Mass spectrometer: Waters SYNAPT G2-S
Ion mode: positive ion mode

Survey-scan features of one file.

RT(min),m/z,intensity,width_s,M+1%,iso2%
12.45,379.303,3.0e2,2,-,-
12.45,453.278,2.9e2,2,-,-
12.45,415.321,2.8e2,10,-,-
12.45,430.391,2.4e2,2,-,-
12.45,354.285,2.3e2,8,-,-
12.46,151.098,3.1e2,3,-,-
12.46,780.667,2.5e2,1,-,-
12.46,883.690,2.3e2,2,-,-
12.46,929.741,4.8e2,9,-,-
12.46,421.347,3.6e2,6,-,-
12.46,570.423,2.6e2,3,-,-
12.46,772.613,2.4e2,2,-,-
12.46,383.280,2.4e2,4,-,-
12.46,437.313,2.3e2,5,-,-
12.46,1035.391,4.0e2,5,-,-
12.46,427.210,3.5e2,6,-,-
12.46,493.385,2.8e2,5,-,-
12.46,644.499,2.4e2,2,-,-
12.46,1132.802,2.4e2,2,-,-
12.46,912.739,2.4e2,2,-,-
12.47,427.305,4.8e2,3,-,-
12.47,473.397,4.4e2,6,-,-
12.47,279.232,4.4e2,3,-,-
12.47,301.141,4.1e2,2,-,-
12.47,787.596,2.9e2,3,-,-
12.47,570.415,2.9e2,4,-,-
12.47,791.555,2.8e2,4,-,-
12.47,848.513,2.6e2,5,-,-
12.47,107.071,2.4e2,4,-,-
12.47,1158.808,2.3e2,1,-,-
12.47,325.272,4.3e2,3,-,-
12.47,909.713,4.2e2,7,-,-
12.48,810.561,4.1e2,8,77,-
12.48,605.600,3.5e2,6,-,-
12.48,583.322,3.2e2,6,-,-
12.48,935.731,3.1e2,3,-,-
12.48,812.542,3.0e2,5,71,-
12.48,797.627,2.8e2,2,-,-
12.48,444.332,2.8e2,8,-,-
12.48,277.216,2.7e2,3,-,-
12.48,194.118,2.4e2,3,-,-
12.49,467.376,3.1e2,4,-,-
12.49,760.463,2.5e2,1,-,-
12.49,425.371,2.4e2,6,-,-
12.49,325.215,4.6e2,3,-,-
12.49,290.088,4.5e2,3,-,-
12.49,923.688,3.0e2,4,-,-
12.49,407.339,2.9e2,8,-,-
12.49,419.314,2.9e2,3,-,-
12.49,351.099,2.7e2,6,-,-
12.49,133.087,2.3e2,7,-,-
12.52,335.281,3.0e2,5,-,-
12.52,791.573,3.0e2,4,-,-
12.52,941.699,2.4e2,5,-,-
12.52,621.336,3.3e2,3,-,-
12.52,526.433,2.3e2,5,-,-
12.53,632.571,5.2e2,3,-,-
12.53,913.740,2.7e2,4,-,-
12.53,258.280,2.6e2,5,-,-
12.53,551.503,2.5e2,5,-,-
12.53,945.787,2.4e2,4,-,-
12.53,499.352,2.4e2,4,-,-
12.53,956.726,4.0e2,3,-,-
12.53,607.554,3.8e2,5,-,-
12.53,381.251,3.8e2,5,-,-
12.53,910.717,3.3e2,6,-,-
12.54,722.504,5.5e2,11,53,-
12.54,785.582,2.7e2,3,-,-
12.54,833.561,2.3e2,1,-,-
12.54,787.578,3.7e2,1,-,-
12.54,631.627,3.4e2,6,-,-
12.54,594.761,3.3e2,9,44,-
12.54,575.503,3.2e2,2,-,-
12.54,769.595,2.3e2,3,-,-
12.54,771.608,3.8e2,5,-,-
12.54,792.662,3.3e2,1,-,-
12.54,443.338,3.0e2,8,-,-
12.54,570.454,2.9e2,4,-,-
12.54,926.697,2.6e2,4,-,-
12.54,377.325,2.5e2,4,-,-
12.55,1132.785,2.8e2,9,-,-
12.55,635.459,2.5e2,1,-,-
12.55,927.729,3.8e2,4,-,-
12.55,810.550,3.3e2,4,-,-
12.55,883.707,3.0e2,3,-,-
12.55,468.393,2.4e2,3,-,-
12.55,722.514,4.3e2,7,-,-
12.55,415.327,2.9e2,2,-,-
12.55,945.719,2.8e2,3,-,-
12.55,619.308,2.7e2,3,-,-
12.55,409.280,2.4e2,2,-,-
12.55,839.635,2.3e2,2,-,-
12.56,771.617,3.7e2,6,-,-
12.56,730.933,3.0e2,3,-,-
12.56,817.585,2.3e2,1,-,-
12.56,383.335,5.3e2,1,-,-
12.56,909.724,4.8e2,2,-,-
12.56,793.673,4.5e2,5,-,-
12.56,766.542,3.6e2,2,-,-
12.56,655.568,3.5e2,2,-,-
